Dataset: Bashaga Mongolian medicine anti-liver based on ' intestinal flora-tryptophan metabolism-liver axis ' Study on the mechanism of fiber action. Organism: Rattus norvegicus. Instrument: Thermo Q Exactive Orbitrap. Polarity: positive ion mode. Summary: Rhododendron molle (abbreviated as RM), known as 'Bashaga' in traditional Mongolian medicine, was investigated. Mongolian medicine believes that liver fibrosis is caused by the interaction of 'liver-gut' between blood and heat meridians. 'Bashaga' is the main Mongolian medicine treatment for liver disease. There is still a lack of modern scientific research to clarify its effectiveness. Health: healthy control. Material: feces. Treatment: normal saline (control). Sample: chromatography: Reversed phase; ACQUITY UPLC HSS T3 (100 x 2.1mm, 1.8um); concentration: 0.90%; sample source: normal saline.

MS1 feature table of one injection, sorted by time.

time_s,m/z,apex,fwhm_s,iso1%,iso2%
276,117.960,1.5e5,46,-,-
276,352.219,1.5e5,13,-,-
276,228.233,1.3e5,39,-,-
276,515.300,1.2e5,13,-,-
279,797.468,2.2e6,9,52,-
279,275.201,1.4e6,11,-,-
279,460.328,3.7e5,15,-,-
279,339.217,2.0e5,13,-,-
279,533.382,1.6e5,37,-,-
279,319.190,1.5e5,22,-,-
281,163.039,8.6e5,9,-,-
281,256.264,6.3e5,9,-,-
283,333.243,1.5e6,11,-,-
283,288.290,1.0e6,17,18,-
283,456.281,1.0e6,11,-,-
283,363.253,7.9e5,13,-,-
283,314.305,4.7e5,9,-,-
283,269.211,4.1e5,9,-,-
283,383.327,4.0e5,13,-,-
283,251.201,3.8e5,11,-,-
283,461.236,3.3e5,11,-,-
283,464.283,3.2e5,9,-,-
283,439.254,2.9e5,9,-,-
283,327.232,2.3e5,13,-,-
283,112.520,2.0e5,39,-,-
283,220.155,1.8e5,63,-,-
283,399.290,1.7e5,13,-,-
283,433.296,1.7e5,11,-,-
285,378.312,1.1e6,9,-,-
285,102.536,5.4e5,230,-,-
285,385.343,5.1e5,9,-,-
285,251.164,4.6e5,13,-,-
285,293.186,3.1e5,13,-,-
285,500.322,2.0e5,15,-,-
285,339.301,1.8e5,9,-,-
285,133.065,1.6e5,13,-,-
285,167.999,1.3e5,48,-,-
287,165.091,1.3e6,9,-,-
287,354.191,8.7e5,9,-,-
287,261.149,4.5e5,11,-,-
287,127.112,3.4e5,11,-,-
287,277.144,2.0e5,13,-,-
287,144.139,1.5e5,22,-,-
290,387.253,1.6e6,13,27,-
290,405.264,1.2e6,11,26,-
290,482.331,1.2e6,11,-,-
290,480.354,7.8e5,11,-,-
290,214.253,2.1e5,11,-,-
290,163.076,1.7e5,24,-,-
290,261.222,1.6e5,15,-,-
290,269.175,1.6e5,11,-,-
290,414.309,1.3e5,11,-,-
292,316.285,1.8e6,13,21,-
292,423.275,8.2e5,13,-,-
292,480.315,6.9e5,9,29,-
292,323.258,6.8e5,20,22,-
292,288.254,6.3e5,9,-,-
292,421.310,4.4e5,20,26,-
292,382.223,3.9e5,11,-,-
292,381.262,3.1e5,50,-,-
292,205.123,2.1e5,41,-,-
294,439.321,2.0e6,15,25,-
294,413.374,1.2e6,11,-,-
294,150.027,6.3e5,13,-,-
294,190.050,4.5e5,15,-,-
294,382.332,4.2e5,13,-,-
294,121.029,2.5e5,24,-,-
294,341.269,2.1e5,24,-,-
294,124.087,1.8e5,46,-,-
294,484.281,1.7e5,11,-,-
294,229.272,1.7e5,11,-,-
294,225.149,1.3e5,31,-,-
296,353.230,2.2e6,17,19,-
296,295.227,2.2e6,20,20,-
296,313.238,1.8e6,15,21,-
296,228.196,1.7e6,11,-,-
296,309.279,1.3e6,13,19,-
296,475.342,7.7e5,13,-,-
296,232.133,7.4e5,11,-,-
296,593.333,6.5e5,11,34,-
296,250.178,4.4e5,11,-,-
296,367.282,3.3e5,11,-,-
296,291.268,2.8e5,11,-,-
296,776.460,2.4e5,11,-,-
296,231.138,1.6e5,20,-,-
296,207.018,1.3e5,33,-,-
298,423.362,1.5e6,13,-,-
298,425.342,1.4e6,11,35,-
298,443.352,9.9e5,15,35,-
298,617.331,7.6e5,9,-,-
298,439.357,6.6e5,11,-,-
298,385.238,5.1e5,15,-,-
298,483.316,4.1e5,11,-,-
298,407.331,3.8e5,17,-,-
298,200.247,3.5e5,83,-,-
298,193.159,3.5e5,15,-,-
298,441.283,3.2e5,13,-,-
298,405.352,2.8e5,11,-,-
298,505.299,2.7e5,11,-,-
298,421.347,2.5e5,37,-,-
